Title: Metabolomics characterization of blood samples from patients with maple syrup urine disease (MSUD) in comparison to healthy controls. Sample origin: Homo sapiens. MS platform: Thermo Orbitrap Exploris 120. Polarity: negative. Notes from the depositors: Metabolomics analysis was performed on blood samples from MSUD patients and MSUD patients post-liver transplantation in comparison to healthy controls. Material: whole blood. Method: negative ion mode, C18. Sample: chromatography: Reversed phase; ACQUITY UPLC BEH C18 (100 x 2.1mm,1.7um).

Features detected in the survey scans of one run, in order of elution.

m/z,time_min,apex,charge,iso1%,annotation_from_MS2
436.2826,6.36,4.3e7,1,24,C21H43NO6P-
327.2326,6.36,8.6e6,1,26,
530.3010,6.36,5.0e6,1,31,
376.2618,6.36,4.5e6,1,21,
339.1996,6.37,7.6e7,1,22,
462.2984,6.37,9.1e6,1,24,C23H46NO6P [M-H]-
82.9708,6.37,8.5e6,-,-,
556.3165,6.37,5.2e6,1,45,
506.3241,6.37,4.8e6,1,24,
509.2873,6.37,4.5e6,1,29,
271.2280,6.38,1.5e8,1,17,
225.2220,6.38,5.3e6,1,15,
307.2044,6.39,1.3e7,1,17,
116.9198,6.39,8.0e6,-,-,
334.2233,6.39,4.5e6,1,10,
297.2433,6.40,5.7e7,1,20,
136.8907,6.40,3.5e7,-,-,
99.9247,6.40,8.4e6,-,-,
112.9845,6.40,6.0e6,-,-,
333.2200,6.40,4.9e6,-,-,
116.9275,6.41,2.7e7,-,-,
80.9157,6.41,6.6e6,-,-,
156.9802,6.41,6.0e6,1,4,
285.2434,6.42,1.4e7,1,18,
480.3088,6.42,1.1e7,1,25,
82.9708,6.42,7.1e6,-,-,
113.9252,6.42,4.5e6,-,-,
158.9747,6.43,1.1e8,-,-,
134.8937,6.43,1.1e8,-,-,
115.9197,6.43,8.2e7,-,-,
162.8382,6.43,3.4e7,-,-,
100.9325,6.43,2.0e7,-,-,
132.9225,6.43,1.8e7,-,-,
135.8938,6.43,1.4e7,-,-,
94.9240,6.43,1.4e7,-,-,
159.9748,6.43,1.3e7,1,11,
99.9247,6.43,9.3e6,-,-,
132.8992,6.43,6.5e6,-,-,
137.8909,6.43,4.6e6,-,-,
119.9459,6.45,2.3e7,-,-,
